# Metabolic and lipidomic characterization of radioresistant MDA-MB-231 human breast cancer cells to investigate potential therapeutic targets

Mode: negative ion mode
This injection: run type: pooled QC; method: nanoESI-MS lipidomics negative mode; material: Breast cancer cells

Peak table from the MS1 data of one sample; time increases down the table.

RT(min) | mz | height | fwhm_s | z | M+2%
0.31 | 620.8 | 1.9e3 | 5 | - | -
0.31 | 628.1 | 1.9e3 | 4 | - | -
0.31 | 638.6 | 1.8e3 | 2 | - | -
0.31 | 717.6 | 1.7e3 | 1 | - | -
0.31 | 793.4 | 1.7e3 | 5 | - | -
0.31 | 590.2 | 4.5e3 | 2 | - | -
0.31 | 718.8 | 3.8e3 | 2 | - | -
0.31 | 640.1 | 3.2e3 | 9 | - | -
0.31 | 633.0 | 3.2e3 | 6 | - | -
0.31 | 1042.5 | 2.4e3 | 12 | - | -
0.31 | 889.6 | 2.3e3 | 4 | - | -
0.31 | 816.4 | 2.3e3 | 6 | - | -
0.31 | 693.5 | 2.1e3 | 7 | - | -
0.31 | 600.9 | 2.1e3 | 5 | - | -
0.31 | 1037.8 | 2.1e3 | 3 | - | -
0.31 | 778.5 | 2.0e3 | 1 | - | -
0.31 | 860.6 | 2.0e3 | 3 | - | -
0.31 | 666.2 | 2.0e3 | 5 | - | -
0.31 | 623.1 | 1.9e3 | 4 | - | -
0.31 | 1056.0 | 1.9e3 | 1 | - | -
0.31 | 555.0 | 1.8e3 | 5 | - | -
0.31 | 745.7 | 1.7e3 | 3 | - | -
0.31 | 758.3 | 4.5e3 | 16 | - | -
0.31 | 560.1 | 4.4e3 | 4 | - | -
0.31 | 836.5 | 3.5e3 | 5 | - | -
0.31 | 551.2 | 3.5e3 | 6 | - | -
0.31 | 1068.3 | 3.0e3 | 16 | 1 | -
0.31 | 1064.3 | 2.8e3 | 6 | - | -
0.31 | 1059.8 | 1.9e3 | 1 | - | -
0.31 | 1058.2 | 1.8e3 | 2 | - | -
0.31 | 1011.3 | 1.8e3 | 1 | - | -
0.31 | 1053.1 | 1.7e3 | 2 | - | -
0.32 | 602.2 | 2.6e3 | 1 | - | -
0.32 | 776.5 | 2.6e3 | 9 | - | -
0.32 | 1087.2 | 2.2e3 | 13 | - | -
0.32 | 859.5 | 2.1e3 | 6 | - | -
0.32 | 884.6 | 1.6e3 | 3 | - | -
0.32 | 609.5 | 4.6e3 | 5 | - | -
0.32 | 552.2 | 3.2e3 | 7 | - | -
0.32 | 557.8 | 2.8e3 | 9 | - | -
0.32 | 599.0 | 2.1e3 | 10 | - | -
0.32 | 1069.9 | 2.1e3 | 5 | - | -
0.32 | 1013.2 | 2.0e3 | 2 | - | -
0.32 | 648.9 | 1.8e3 | 4 | - | -
0.32 | 802.4 | 1.7e3 | 2 | - | -
0.32 | 767.6 | 1.7e3 | 4 | - | -
0.32 | 591.2 | 3.1e3 | 17 | - | -
0.32 | 775.6 | 2.9e3 | 4 | - | -
0.32 | 790.0 | 2.8e3 | 2 | - | -
0.32 | 862.6 | 2.1e3 | 4 | - | -
0.32 | 644.3 | 2.1e3 | 1 | - | -
0.32 | 866.5 | 1.8e3 | 4 | - | -
0.32 | 643.1 | 1.8e3 | 5 | - | -
0.32 | 654.0 | 1.7e3 | 1 | - | -
0.32 | 577.8 | 4.4e3 | 2 | - | -
0.32 | 589.0 | 4.2e3 | 11 | - | -
0.32 | 774.4 | 2.5e3 | 6 | - | -
0.32 | 622.4 | 2.1e3 | 5 | - | -
0.32 | 1058.5 | 2.0e3 | 5 | 1 | -
0.32 | 483.1 | 1.9e3 | 3 | - | -
0.32 | 604.9 | 1.9e3 | 10 | - | -
0.32 | 655.0 | 1.8e3 | 2 | - | -
0.32 | 532.8 | 1.8e3 | 2 | - | -
0.32 | 913.5 | 1.7e3 | 2 | - | -
0.32 | 1031.5 | 1.7e3 | 1 | - | -
0.33 | 539.5 | 3.8e3 | 1 | - | -
0.33 | 632.1 | 3.3e3 | 8 | - | -
0.33 | 1067.5 | 3.2e3 | 6 | - | -
0.33 | 635.0 | 2.4e3 | 13 | - | -
0.33 | 601.1 | 2.1e3 | 4 | - | -
0.33 | 1087.2 | 2.0e3 | 4 | - | -
0.33 | 883.4 | 2.0e3 | 4 | - | -
0.33 | 548.6 | 2.0e3 | 1 | - | -
0.33 | 1089.8 | 1.9e3 | 6 | - | -
0.33 | 865.7 | 1.9e3 | 1 | - | -
0.33 | 1037.2 | 1.8e3 | 2 | - | -
0.33 | 1030.7 | 1.6e3 | 1 | - | -
0.33 | 803.4 | 1.6e3 | 1 | - | -
0.33 | 888.6 | 3.5e3 | 2 | 1 | -
0.33 | 540.2 | 3.5e3 | 6 | - | -
0.33 | 575.6 | 2.6e3 | 3 | - | -
0.33 | 764.5 | 2.6e3 | 7 | - | -
0.33 | 749.8 | 2.4e3 | 1 | - | -
0.33 | 773.6 | 2.1e3 | 3 | - | -
0.33 | 763.4 | 2.1e3 | 3 | - | -
0.33 | 732.6 | 1.9e3 | 2 | - | -
0.33 | 619.1 | 1.9e3 | 7 | - | -
0.33 | 782.0 | 1.7e3 | 4 | - | -
0.33 | 523.1 | 1.7e3 | 4 | - | -
0.33 | 1057.9 | 1.7e3 | 1 | - | -
0.33 | 1053.7 | 1.6e3 | 2 | - | -
0.33 | 592.9 | 2.4e3 | 5 | - | -
0.33 | 507.1 | 2.1e3 | 7 | - | -
0.33 | 1090.4 | 2.1e3 | 1 | - | -
0.33 | 811.1 | 1.8e3 | 6 | - | -
0.33 | 619.2 | 1.7e3 | 3 | - | -
0.33 | 629.2 | 1.7e3 | 1 | - | -
0.33 | 638.6 | 1.6e3 | 1 | - | -
0.33 | 590.4 | 3.8e3 | 3 | - | -
0.33 | 746.6 | 2.7e3 | 5 | - | -
0.33 | 508.1 | 2.1e3 | 4 | - | -
0.33 | 732.1 | 1.8e3 | 3 | - | -
0.33 | 1030.3 | 1.7e3 | 2 | - | -
0.33 | 1035.8 | 1.6e3 | 2 | - | -
0.33 | 757.6 | 3.7e3 | 3 | - | -
0.33 | 1040.4 | 3.4e3 | 11 | - | -
0.33 | 1038.4 | 3.2e3 | 6 | - | -
0.33 | 592.4 | 3.0e3 | 1 | - | -
0.33 | 553.1 | 2.1e3 | 4 | - | -
0.33 | 1086.4 | 2.1e3 | 4 | - | -
0.33 | 1089.0 | 2.1e3 | 5 | - | -
0.33 | 845.5 | 2.0e3 | 3 | - | -
0.33 | 1043.6 | 1.9e3 | 4 | - | -
0.33 | 857.7 | 1.7e3 | 2 | - | -
0.34 | 578.4 | 4.7e3 | 2 | - | -
0.34 | 750.5 | 3.2e3 | 11 | - | -
0.34 | 1064.1 | 2.6e3 | 13 | - | -
0.34 | 634.9 | 2.5e3 | 2 | - | -
0.34 | 1034.4 | 1.8e3 | 6 | - | -
0.34 | 776.0 | 1.8e3 | 1 | - | -
0.34 | 570.3 | 1.8e3 | 2 | - | -
0.34 | 873.6 | 1.6e3 | 2 | - | -
0.34 | 511.0 | 4.4e3 | 3 | 1 | -
0.34 | 590.1 | 4.3e3 | 1 | - | -
0.34 | 805.6 | 3.3e3 | 7 | - | -
0.34 | 617.4 | 2.5e3 | 4 | - | -
0.34 | 634.2 | 2.5e3 | 5 | - | -
0.34 | 1060.3 | 2.3e3 | 8 | - | -
0.34 | 716.6 | 2.2e3 | 6 | - | -
0.34 | 744.6 | 1.9e3 | 4 | - | -
0.34 | 808.6 | 4.7e3 | 8 | - | -
0.34 | 581.1 | 2.9e3 | 7 | - | -
0.34 | 1064.8 | 2.8e3 | 4 | - | -
0.34 | 581.7 | 2.7e3 | 4 | - | -
0.34 | 590.6 | 2.7e3 | 1 | - | -
0.34 | 810.6 | 2.6e3 | 5 | 1 | -
0.34 | 757.4 | 2.2e3 | 3 | - | -
0.34 | 1087.2 | 2.2e3 | 5 | - | -
0.34 | 777.4 | 1.9e3 | 2 | - | -
0.34 | 1055.1 | 1.9e3 | 1 | 1 | -
0.34 | 655.9 | 1.7e3 | 1 | - | -
0.34 | 636.7 | 1.7e3 | 2 | - | -
0.34 | 718.5 | 4.8e3 | 9 | - | -
0.34 | 632.8 | 3.3e3 | 15 | - | -
0.34 | 510.4 | 2.9e3 | 7 | - | -
0.34 | 642.1 | 2.8e3 | 9 | 1 | -
0.34 | 1091.7 | 2.2e3 | 1 | - | -
0.34 | 605.1 | 1.9e3 | 4 | - | -
0.34 | 817.3 | 1.8e3 | 5 | - | -
0.34 | 817.8 | 1.7e3 | 1 | - | -
0.34 | 1084.1 | 1.6e3 | 1 | - | -
0.34 | 550.1 | 4.2e3 | 11 | - | -
0.34 | 615.4 | 4.0e3 | 13 | - | -
0.34 | 775.5 | 3.5e3 | 7 | - | -
0.34 | 598.2 | 3.0e3 | 13 | - | -
0.34 | 569.2 | 3.0e3 | 9 | - | -
0.34 | 618.1 | 2.8e3 | 6 | - | -
0.34 | 549.0 | 2.8e3 | 6 | - | -
0.34 | 1037.0 | 2.2e3 | 8 | - | -
0.34 | 548.1 | 1.8e3 | 3 | - | -
0.34 | 890.5 | 1.8e3 | 2 | - | -
0.34 | 720.6 | 1.7e3 | 2 | - | -
0.34 | 1093.5 | 1.7e3 | 2 | - | -
0.35 | 614.1 | 4.3e3 | 9 | 1 | -
0.35 | 1067.0 | 3.0e3 | 11 | - | -
0.35 | 641.0 | 2.9e3 | 3 | - | -
0.35 | 549.5 | 2.3e3 | 7 | - | -
0.35 | 1055.8 | 1.8e3 | 1 | - | -
0.35 | 843.4 | 1.8e3 | 2 | - | -
0.35 | 602.1 | 1.8e3 | 3 | - | -
0.35 | 790.4 | 4.1e3 | 7 | - | -
0.35 | 614.0 | 4.1e3 | 6 | 1 | -
0.35 | 806.9 | 3.1e3 | 2 | - | -
0.35 | 607.4 | 2.9e3 | 2 | - | -
0.35 | 648.2 | 2.1e3 | 2 | - | -
0.35 | 766.6 | 2.0e3 | 1 | - | -
0.35 | 772.5 | 1.8e3 | 4 | - | -
0.35 | 656.1 | 1.8e3 | 8 | - | -
0.35 | 592.0 | 4.3e3 | 5 | - | -
0.35 | 577.7 | 3.7e3 | 2 | - | -
0.35 | 600.1 | 3.4e3 | 9 | - | -
0.35 | 1061.9 | 2.0e3 | 6 | - | -
0.35 | 1036.4 | 2.0e3 | 3 | - | -
0.35 | 821.4 | 1.8e3 | 4 | - | -
0.35 | 842.5 | 1.7e3 | 2 | - | -
0.35 | 616.5 | 4.7e3 | 3 | - | -
0.35 | 834.5 | 4.0e3 | 6 | - | -
0.35 | 508.7 | 3.8e3 | 1 | - | -
0.35 | 749.6 | 2.9e3 | 4 | - | -
0.35 | 507.1 | 1.9e3 | 6 | - | -
0.35 | 1084.4 | 1.8e3 | 2 | 1 | -
0.35 | 837.9 | 1.7e3 | 2 | - | -
0.35 | 830.8 | 1.6e3 | 2 | - | -
0.36 | 511.0 | 4.3e3 | 9 | - | -
0.36 | 596.6 | 3.3e3 | 1 | - | -
0.36 | 588.8 | 3.0e3 | 4 | - | -
0.36 | 1057.9 | 1.8e3 | 1 | - | -
0.36 | 1072.1 | 1.7e3 | 1 | - | -
0.36 | 809.7 | 3.4e3 | 6 | - | -
0.36 | 606.0 | 2.9e3 | 3 | - | -
0.36 | 637.1 | 2.6e3 | 15 | - | -
0.36 | 812.4 | 2.4e3 | 9 | - | -
0.36 | 629.9 | 2.1e3 | 2 | - | -
0.36 | 835.0 | 1.8e3 | 2 | - | -
0.36 | 870.5 | 1.7e3 | 3 | - | -
0.36 | 1030.4 | 1.7e3 | 1 | - | -
0.36 | 625.0 | 1.7e3 | 3 | - | -
0.36 | 576.1 | 4.3e3 | 10 | 1 | -
0.36 | 509.5 | 4.0e3 | 2 | - | -
0.36 | 613.5 | 3.0e3 | 7 | - | -
0.36 | 791.4 | 2.7e3 | 3 | - | -
0.36 | 618.3 | 1.8e3 | 1 | - | -
0.36 | 1094.0 | 1.7e3 | 1 | - | -
0.36 | 578.5 | 4.7e3 | 2 | - | -
0.36 | 538.6 | 4.1e3 | 3 | - | -
0.36 | 776.6 | 3.2e3 | 3 | - | -
0.36 | 722.7 | 2.9e3 | 3 | - | -
0.36 | 805.6 | 2.9e3 | 5 | - | -
0.36 | 654.1 | 2.2e3 | 8 | 1 | -
0.36 | 626.0 | 2.1e3 | 2 | - | -
0.36 | 844.6 | 2.1e3 | 3 | - | -
0.36 | 1061.0 | 2.0e3 | 5 | 1 | -
0.36 | 1084.8 | 1.9e3 | 2 | - | -
0.36 | 1040.5 | 3.8e3 | 9 | - | -
0.36 | 591.0 | 3.3e3 | 13 | - | -
0.36 | 719.6 | 3.3e3 | 7 | - | -
0.36 | 810.8 | 3.1e3 | 4 | 1 | -
0.36 | 580.8 | 3.1e3 | 3 | - | -
0.36 | 766.4 | 3.0e3 | 1 | - | -
0.36 | 745.5 | 2.0e3 | 6 | - | -
0.36 | 1037.6 | 1.8e3 | 1 | - | -
0.37 | 810.2 | 3.3e3 | 2 | - | -
0.37 | 864.6 | 2.9e3 | 6 | - | -
0.37 | 626.1 | 2.4e3 | 11 | - | -
0.37 | 693.5 | 1.9e3 | 9 | - | -
0.37 | 553.1 | 1.8e3 | 3 | - | -
0.37 | 814.4 | 1.7e3 | 4 | - | -
0.37 | 637.3 | 1.6e3 | 1 | - | -
0.37 | 748.6 | 4.4e3 | 3 | - | -
0.37 | 588.2 | 3.7e3 | 1 | - | -
0.37 | 809.0 | 3.3e3 | 1 | - | -
0.37 | 750.7 | 3.0e3 | 2 | - | -
0.37 | 615.3 | 3.0e3 | 2 | - | -
0.37 | 1042.6 | 2.2e3 | 5 | - | -
0.37 | 777.5 | 2.2e3 | 4 | - | -
0.37 | 624.5 | 2.1e3 | 4 | - | -
0.37 | 757.1 | 2.1e3 | 1 | - | -
0.37 | 1086.3 | 1.9e3 | 1 | - | -
0.37 | 570.4 | 1.9e3 | 1 | - | -
0.37 | 862.7 | 1.7e3 | 1 | - | -
0.37 | 484.1 | 2.6e3 | 13 | - | -
0.37 | 1060.5 | 2.4e3 | 4 | 1 | -
0.37 | 804.5 | 2.4e3 | 8 | - | -
0.37 | 1087.9 | 2.2e3 | 15 | - | -
0.37 | 831.2 | 2.2e3 | 1 | - | -
0.37 | 717.5 | 1.8e3 | 1 | - | -
0.37 | 580.2 | 4.5e3 | 4 | - | -
0.37 | 791.4 | 3.4e3 | 2 | 1 | -
0.37 | 607.7 | 3.3e3 | 2 | - | -
0.37 | 1062.7 | 2.9e3 | 29 | - | -
0.37 | 820.4 | 2.1e3 | 2 | - | -
0.37 | 484.3 | 2.0e3 | 5 | - | -
0.37 | 812.4 | 2.0e3 | 6 | - | -
0.37 | 764.6 | 2.0e3 | 2 | - | -
0.37 | 846.5 | 1.7e3 | 6 | - | -
0.37 | 509.0 | 4.7e3 | 5 | - | -
0.37 | 886.8 | 4.5e3 | 1 | - | -
0.37 | 888.6 | 3.3e3 | 3 | - | -
0.37 | 640.2 | 2.7e3 | 6 | - | -
0.37 | 747.1 | 2.6e3 | 2 | - | -
0.37 | 606.0 | 2.3e3 | 1 | - | -
0.37 | 716.5 | 2.2e3 | 2 | - | -
0.37 | 816.6 | 1.8e3 | 1 | - | -
0.37 | 1030.5 | 1.7e3 | 2 | - | -
0.37 | 1035.5 | 1.6e3 | 1 | - | -
0.38 | 552.2 | 4.0e3 | 4 | - | -
0.38 | 589.9 | 3.6e3 | 4 | - | -
0.38 | 508.1 | 2.8e3 | 8 | - | -
0.38 | 1063.4 | 2.5e3 | 13 | - | -
0.38 | 1041.7 | 2.4e3 | 3 | - | -
0.38 | 746.5 | 2.1e3 | 2 | - | -
0.38 | 890.6 | 2.0e3 | 2 | - | -
0.38 | 772.5 | 1.8e3 | 1 | - | -
0.38 | 622.1 | 1.8e3 | 1 | - | -
0.38 | 1077.5 | 1.7e3 | 2 | - | -
0.38 | 607.1 | 4.5e3 | 7 | - | -
0.38 | 534.3 | 3.7e3 | 3 | - | -
0.38 | 618.4 | 2.7e3 | 2 | - | -
0.38 | 533.2 | 2.7e3 | 9 | - | -
0.38 | 1087.3 | 2.6e3 | 7 | - | -
0.38 | 636.0 | 2.4e3 | 10 | - | -
0.38 | 821.6 | 2.4e3 | 1 | - | -
0.38 | 1037.0 | 2.1e3 | 4 | 1 | -
0.38 | 817.4 | 2.1e3 | 3 | - | -
0.38 | 1015.5 | 2.0e3 | 3 | - | -
0.38 | 1013.6 | 2.0e3 | 6 | - | -
0.38 | 551.1 | 3.8e3 | 10 | - | -
0.38 | 820.4 | 2.8e3 | 10 | - | -
0.38 | 552.5 | 2.4e3 | 2 | - | -
0.38 | 548.3 | 2.1e3 | 7 | - | -
0.38 | 1069.9 | 2.1e3 | 2 | - | -
0.38 | 986.4 | 1.9e3 | 2 | - | -
0.38 | 857.3 | 1.9e3 | 4 | - | -
0.38 | 567.4 | 3.9e3 | 3 | - | -
0.38 | 888.6 | 3.7e3 | 5 | - | -
0.38 | 1096.3 | 1.8e3 | 2 | 1 | -
0.38 | 721.8 | 1.7e3 | 2 | - | -
0.39 | 863.6 | 4.8e3 | 6 | - | -
0.39 | 617.8 | 3.0e3 | 13 | - | -
0.39 | 1068.2 | 2.8e3 | 6 | 1 | -
0.39 | 1042.4 | 2.4e3 | 3 | 1 | -
0.39 | 1014.5 | 2.3e3 | 8 | - | -
0.39 | 884.6 | 2.1e3 | 6 | - | -
0.39 | 732.2 | 2.0e3 | 4 | - | -
0.39 | 751.5 | 2.0e3 | 3 | - | -
0.39 | 621.1 | 1.9e3 | 3 | - | -
0.39 | 1084.4 | 1.6e3 | 2 | - | -
0.39 | 819.4 | 4.3e3 | 3 | - | -
0.39 | 617.7 | 2.8e3 | 8 | - | -
0.39 | 859.5 | 2.2e3 | 3 | - | -
0.39 | 1037.3 | 2.1e3 | 10 | - | -
0.39 | 654.9 | 2.0e3 | 3 | - | -
0.39 | 649.0 | 1.8e3 | 5 | - | -
0.39 | 1029.4 | 1.8e3 | 2 | - | -
0.39 | 811.7 | 1.7e3 | 2 | - | -
0.39 | 806.6 | 3.6e3 | 4 | - | -
0.39 | 580.1 | 3.6e3 | 7 | - | -
0.39 | 598.1 | 3.1e3 | 3 | - | -
0.39 | 624.1 | 2.7e3 | 6 | - | -
0.39 | 757.3 | 2.5e3 | 6 | - | -
0.39 | 624.0 | 2.2e3 | 5 | - | -
0.39 | 648.1 | 2.0e3 | 2 | - | -
0.39 | 814.4 | 1.9e3 | 2 | - | -
0.39 | 643.0 | 1.8e3 | 3 | - | -
0.39 | 606.7 | 4.2e3 | 7 | - | -
0.39 | 552.0 | 3.8e3 | 3 | 1 | -
0.39 | 809.4 | 3.5e3 | 17 | - | -
0.39 | 534.0 | 3.0e3 | 2 | - | -
0.39 | 758.6 | 3.0e3 | 2 | - | -
0.39 | 836.8 | 2.6e3 | 2 | - | -
0.39 | 539.7 | 2.4e3 | 1 | - | -
0.39 | 640.0 | 2.3e3 | 1 | - | -
0.39 | 816.4 | 2.2e3 | 10 | - | -
0.39 | 605.1 | 2.1e3 | 8 | - | -
0.39 | 1089.5 | 2.0e3 | 6 | - | -
0.39 | 644.0 | 1.9e3 | 7 | - | -
0.39 | 579.6 | 1.9e3 | 2 | - | -
0.39 | 1072.0 | 1.7e3 | 1 | - | -
0.39 | 1111.1 | 1.7e3 | 1 | - | -
0.39 | 576.1 | 4.3e3 | 8 | - | -
0.39 | 600.2 | 3.2e3 | 4 | 1 | -
0.39 | 722.5 | 3.0e3 | 6 | - | -
0.39 | 605.9 | 2.6e3 | 3 | - | -
0.39 | 764.4 | 2.5e3 | 3 | - | -
0.39 | 804.3 | 2.4e3 | 1 | - | -
0.39 | 622.3 | 2.1e3 | 3 | - | -
0.39 | 845.5 | 2.1e3 | 3 | - | -
0.39 | 1029.9 | 1.6e3 | 1 | - | -
0.39 | 1035.2 | 1.6e3 | 2 | - | -
0.40 | 592.4 | 3.9e3 | 3 | - | -
0.40 | 550.8 | 2.7e3 | 6 | - | -
0.40 | 577.6 | 2.6e3 | 1 | - | -
0.40 | 642.1 | 2.6e3 | 12 | - | -
0.40 | 1061.3 | 2.5e3 | 2 | 1 | -
0.40 | 1084.8 | 2.1e3 | 2 | - | -
0.40 | 636.0 | 2.0e3 | 14 | - | -
0.40 | 404.2 | 2.0e3 | 4 | - | -
0.40 | 778.5 | 1.8e3 | 5 | - | -
0.40 | 637.3 | 1.8e3 | 1 | - | -
0.40 | 553.4 | 1.7e3 | 2 | - | -
0.40 | 813.7 | 1.7e3 | 3 | - | -
0.40 | 593.4 | 4.6e3 | 2 | - | -
0.40 | 590.1 | 4.0e3 | 3 | - | -
0.40 | 836.5 | 3.9e3 | 8 | - | -
0.40 | 1067.0 | 3.5e3 | 22 | 1 | -
0.40 | 630.3 | 3.1e3 | 5 | - | -
0.40 | 746.5 | 2.6e3 | 5 | - | -
0.40 | 773.5 | 2.5e3 | 9 | - | -
0.40 | 604.9 | 2.2e3 | 3 | - | -
0.40 | 742.6 | 2.1e3 | 4 | 1 | -
0.40 | 599.7 | 2.1e3 | 2 | - | -
0.40 | 1036.2 | 1.9e3 | 2 | - | -
0.40 | 871.3 | 1.9e3 | 4 | - | -
0.40 | 784.2 | 4.2e3 | 12 | - | -
0.40 | 579.2 | 3.2e3 | 8 | - | -
0.40 | 581.3 | 3.2e3 | 11 | - | -
0.40 | 533.7 | 2.8e3 | 3 | - | -
0.40 | 1040.2 | 2.8e3 | 5 | - | -
0.40 | 816.4 | 2.4e3 | 4 | - | -
0.40 | 620.1 | 2.3e3 | 2 | - | -
0.40 | 1030.9 | 1.9e3 | 2 | - | -
0.40 | 1057.6 | 1.8e3 | 1 | 1 | -
0.40 | 913.6 | 1.8e3 | 3 | - | -
0.40 | 570.4 | 1.7e3 | 3 | - | -
0.40 | 861.5 | 3.4e3 | 8 | - | -
0.40 | 865.4 | 2.8e3 | 8 | - | -
0.40 | 1087.6 | 2.6e3 | 4 | - | -
0.40 | 723.5 | 1.7e3 | 1 | - | -
0.40 | 640.6 | 1.7e3 | 2 | - | -
0.40 | 841.7 | 1.7e3 | 2 | - | -
